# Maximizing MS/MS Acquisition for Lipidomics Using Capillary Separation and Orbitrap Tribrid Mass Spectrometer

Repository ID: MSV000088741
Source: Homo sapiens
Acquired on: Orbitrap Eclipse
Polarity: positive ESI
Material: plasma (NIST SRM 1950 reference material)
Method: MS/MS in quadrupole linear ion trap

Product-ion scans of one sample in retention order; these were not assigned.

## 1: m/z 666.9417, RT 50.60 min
picco 369.4051 int. 1.00; picco 147.0500 int. 0.12; picco 161.0620 int. 0.12; picco 542.9020 int. 0.09; picco 624.8391 int. 0.08; picco 500.8580 int. 0.06; picco 515.8570 int. 0.05; picco 416.7920 int. 0.05; picco 135.1160 int. 0.05; picco 243.1610 int. 0.04

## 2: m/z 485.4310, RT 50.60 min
picco 102.1350 int. 1.00; picco 58.9801 int. 0.67; picco 202.0481 int. 0.24; picco 357.7520 int. 0.22; picco 101.1111 int. 0.17; picco 103.0951 int. 0.15; picco 358.1300 int. 0.14; picco 373.6570 int. 0.13; picco 356.9601 int. 0.13; picco 209.0690 int. 0.11

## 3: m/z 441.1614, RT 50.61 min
picco 99.0330 int. 1.00; picco 352.1620 int. 0.32; picco 357.0560 int. 0.15; picco 102.0810 int. 0.12; picco 398.7850 int. 0.07; picco 370.8290 int. 0.07; picco 381.0290 int. 0.05; picco 355.0150 int. 0.04; picco 203.0280 int. 0.03; picco 70.9531 int. 0.03

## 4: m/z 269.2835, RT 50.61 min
picco 98.9850 int. 1.00; picco 54.9190 int. 0.32; picco 56.9390 int. 0.10; picco 83.0200 int. 0.07; picco 80.9680 int. 0.05; picco 71.0561 int. 0.05; picco 97.1040 int. 0.04; picco 213.0941 int. 0.04; picco 69.0240 int. 0.03; picco 109.0900 int. 0.03

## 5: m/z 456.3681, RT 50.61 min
picco 74.0740 int. 1.00; picco 356.8340 int. 0.71; picco 85.0950 int. 0.45; picco 386.7180 int. 0.37; picco 60.0870 int. 0.37; picco 58.9761 int. 0.35; picco 70.9850 int. 0.30; picco 372.7491 int. 0.29; picco 175.0540 int. 0.27; picco 387.0700 int. 0.27

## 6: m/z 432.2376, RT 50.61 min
picco 119.0970 int. 1.00; picco 134.9700 int. 0.28; picco 361.9810 int. 0.11; picco 99.0480 int. 0.11; picco 73.9990 int. 0.10; picco 73.0650 int. 0.07; picco 344.2400 int. 0.06; picco 109.1060 int. 0.06; picco 167.1480 int. 0.06; picco 91.0890 int. 0.05

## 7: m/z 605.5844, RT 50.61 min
picco 299.3590 int. 1.00; picco 346.2770 int. 0.56; picco 570.6900 int. 0.38; picco 95.1250 int. 0.35; picco 97.0350 int. 0.25; picco 570.2670 int. 0.18; picco 109.1000 int. 0.18; picco 70.9670 int. 0.16; picco 265.1151 int. 0.15; picco 88.0330 int. 0.11

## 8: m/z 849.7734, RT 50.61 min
picco 550.5330 int. 1.00; picco 576.4540 int. 0.79; picco 575.4450 int. 0.58; picco 552.5181 int. 0.44; picco 549.4940 int. 0.42; picco 578.3751 int. 0.38; picco 576.7810 int. 0.33; picco 183.9450 int. 0.31; picco 97.0470 int. 0.20; picco 577.7980 int. 0.17

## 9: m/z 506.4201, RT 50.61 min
picco 88.0841 int. 1.00; picco 102.0470 int. 0.19; picco 312.1320 int. 0.07; picco 375.7491 int. 0.05; picco 312.8050 int. 0.05; picco 131.0441 int. 0.04; picco 90.9330 int. 0.03; picco 202.1521 int. 0.03; picco 284.7211 int. 0.03; picco 123.0150 int. 0.03

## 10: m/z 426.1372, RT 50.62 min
picco 355.9601 int. 1.00; picco 228.9861 int. 0.60; picco 270.9010 int. 0.37; picco 271.2440 int. 0.29; picco 101.0450 int. 0.22; picco 384.1350 int. 0.17; picco 349.1091 int. 0.16; picco 88.1130 int. 0.13; picco 58.8990 int. 0.09; picco 264.0491 int. 0.08

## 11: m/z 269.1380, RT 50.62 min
picco 99.0331 int. 1.00; picco 100.0780 int. 0.68; picco 54.9120 int. 0.23; picco 56.9610 int. 0.13; picco 55.9800 int. 0.11; picco 81.0670 int. 0.08; picco 228.0110 int. 0.08; picco 88.0181 int. 0.07; picco 157.9420 int. 0.07; picco 83.0630 int. 0.06

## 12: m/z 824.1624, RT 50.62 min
picco 552.8370 int. 1.00; picco 552.1411 int. 0.73; picco 585.0021 int. 0.64; picco 184.0840 int. 0.57; picco 558.0660 int. 0.55; picco 477.3611 int. 0.52; picco 551.7191 int. 0.37; picco 509.8981 int. 0.37; picco 543.0360 int. 0.36; picco 459.7600 int. 0.33

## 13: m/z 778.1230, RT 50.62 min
picco 512.9900 int. 1.00; picco 717.9840 int. 0.86; picco 580.8940 int. 0.71; picco 470.8411 int. 0.57; picco 544.8541 int. 0.48; picco 102.0510 int. 0.45; picco 428.6810 int. 0.38; picco 516.9670 int. 0.37; picco 386.8500 int. 0.32; picco 607.8550 int. 0.30

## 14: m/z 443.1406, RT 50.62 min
picco 203.0871 int. 1.00; picco 185.0921 int. 0.32; picco 139.0831 int. 0.16; picco 71.0731 int. 0.12; picco 56.9520 int. 0.08; picco 121.0500 int. 0.05; picco 240.0240 int. 0.05; picco 239.0710 int. 0.04; picco 149.0080 int. 0.04; picco 167.0461 int. 0.03

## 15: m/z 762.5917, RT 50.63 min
picco 184.0070 int. 1.00; picco 184.9870 int. 0.26; picco 186.0541 int. 0.10; picco 102.0860 int. 0.08; picco 86.0651 int. 0.05; picco 88.0141 int. 0.04; picco 298.9801 int. 0.04; picco 638.5030 int. 0.03; picco 124.8921 int. 0.03; picco 648.4630 int. 0.02

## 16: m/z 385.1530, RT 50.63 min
picco 226.9790 int. 1.00; picco 224.9890 int. 0.57; picco 301.0251 int. 0.35; picco 241.0290 int. 0.34; picco 221.1210 int. 0.32; picco 91.0550 int. 0.28; picco 223.0950 int. 0.24; picco 239.0621 int. 0.22; picco 226.0520 int. 0.21; picco 148.9771 int. 0.19

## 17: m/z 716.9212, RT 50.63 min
picco 511.8300 int. 1.00; picco 606.9830 int. 0.86; picco 385.8340 int. 0.73; picco 427.7960 int. 0.71; picco 515.8610 int. 0.62; picco 579.9271 int. 0.60; picco 543.8060 int. 0.48; picco 442.7650 int. 0.46; picco 426.8290 int. 0.46; picco 441.7970 int. 0.44

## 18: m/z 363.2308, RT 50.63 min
picco 102.1050 int. 1.00; picco 148.9490 int. 0.47; picco 57.0161 int. 0.28; picco 251.0701 int. 0.08; picco 71.0270 int. 0.03; picco 81.0701 int. 0.03; picco 135.0431 int. 0.02; picco 60.0420 int. 0.02

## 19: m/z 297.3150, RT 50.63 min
picco 227.0350 int. 1.00; picco 224.9570 int. 0.40; picco 54.9330 int. 0.30; picco 57.0151 int. 0.29; picco 90.9870 int. 0.28; picco 73.0710 int. 0.25; picco 68.9830 int. 0.20; picco 80.9981 int. 0.19; picco 228.9730 int. 0.17; picco 226.1171 int. 0.15

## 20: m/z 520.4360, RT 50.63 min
picco 102.1201 int. 1.00; picco 184.0971 int. 0.37; picco 104.0690 int. 0.15; picco 502.3381 int. 0.08; picco 264.1980 int. 0.06; picco 299.9930 int. 0.06; picco 502.6610 int. 0.05; picco 383.2341 int. 0.05; picco 149.0441 int. 0.04; picco 408.8730 int. 0.04

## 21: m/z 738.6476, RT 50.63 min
picco 184.0570 int. 1.00; picco 102.1110 int. 0.11; picco 185.1700 int. 0.09; picco 88.0380 int. 0.05; picco 526.3741 int. 0.04; picco 598.4531 int. 0.04; picco 507.7700 int. 0.03; picco 531.6080 int. 0.03; picco 408.7040 int. 0.03; picco 386.8411 int. 0.03

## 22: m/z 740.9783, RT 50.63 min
picco 536.0590 int. 1.00; picco 183.9830 int. 0.76; picco 102.0430 int. 0.75; picco 508.7090 int. 0.72; picco 409.7431 int. 0.65; picco 617.8661 int. 0.58; picco 451.7861 int. 0.38; picco 426.3300 int. 0.37; picco 466.9991 int. 0.27; picco 507.8030 int. 0.26

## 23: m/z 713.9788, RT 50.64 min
picco 382.7021 int. 1.00; picco 424.8890 int. 0.95; picco 466.8220 int. 0.92; picco 508.9190 int. 0.92; picco 512.8420 int. 0.61; picco 576.8981 int. 0.59; picco 604.0170 int. 0.44; picco 354.7390 int. 0.40; picco 481.7801 int. 0.40; picco 540.8901 int. 0.36

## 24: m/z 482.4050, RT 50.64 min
picco 133.0620 int. 1.00; picco 142.1730 int. 0.86; picco 177.1640 int. 0.63; picco 283.2440 int. 0.61; picco 104.0550 int. 0.50; picco 398.9120 int. 0.47; picco 282.8880 int. 0.40; picco 88.0650 int. 0.36; picco 371.0091 int. 0.35; picco 341.2650 int. 0.35

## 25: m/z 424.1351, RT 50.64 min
picco 99.0920 int. 1.00; picco 353.6930 int. 0.28; picco 381.6780 int. 0.12; picco 133.0191 int. 0.12; picco 101.0470 int. 0.07; picco 352.2460 int. 0.06; picco 102.0341 int. 0.06; picco 56.9940 int. 0.06; picco 70.9761 int. 0.04; picco 407.3101 int. 0.04

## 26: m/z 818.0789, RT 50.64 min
picco 184.0930 int. 1.00; picco 552.9450 int. 0.61; picco 426.8611 int. 0.38; picco 525.9800 int. 0.37; picco 384.6620 int. 0.35; picco 510.8990 int. 0.35; picco 356.6821 int. 0.34; picco 553.2970 int. 0.33; picco 355.0101 int. 0.32; picco 523.7430 int. 0.28

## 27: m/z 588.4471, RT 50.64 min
picco 88.0161 int. 1.00; picco 570.4290 int. 0.20; picco 425.2200 int. 0.14; picco 102.1290 int. 0.10; picco 553.2560 int. 0.09; picco 335.2111 int. 0.08; picco 299.2900 int. 0.08; picco 346.3330 int. 0.08; picco 281.2980 int. 0.07; picco 277.1640 int. 0.06

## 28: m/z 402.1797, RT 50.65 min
picco 225.9790 int. 1.00; picco 99.0151 int. 0.90; picco 225.0990 int. 0.80; picco 296.0530 int. 0.69; picco 240.0630 int. 0.59; picco 239.0891 int. 0.48; picco 300.0510 int. 0.45; picco 222.0311 int. 0.44; picco 221.0790 int. 0.35; picco 148.9951 int. 0.31

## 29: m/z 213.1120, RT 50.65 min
picco 69.0430 int. 1.00; picco 98.9630 int. 0.47; picco 56.9400 int. 0.41; picco 54.9840 int. 0.38; picco 95.1241 int. 0.29; picco 82.9481 int. 0.25; picco 157.0240 int. 0.24; picco 96.9820 int. 0.21; picco 141.1150 int. 0.18; picco 121.0880 int. 0.15

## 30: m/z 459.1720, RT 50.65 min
picco 225.0390 int. 1.00; picco 166.9841 int. 0.72; picco 222.0650 int. 0.70; picco 148.9800 int. 0.63; picco 239.1310 int. 0.62; picco 240.0330 int. 0.61; picco 221.1060 int. 0.54; picco 299.2220 int. 0.46; picco 299.8990 int. 0.41; picco 226.0340 int. 0.38
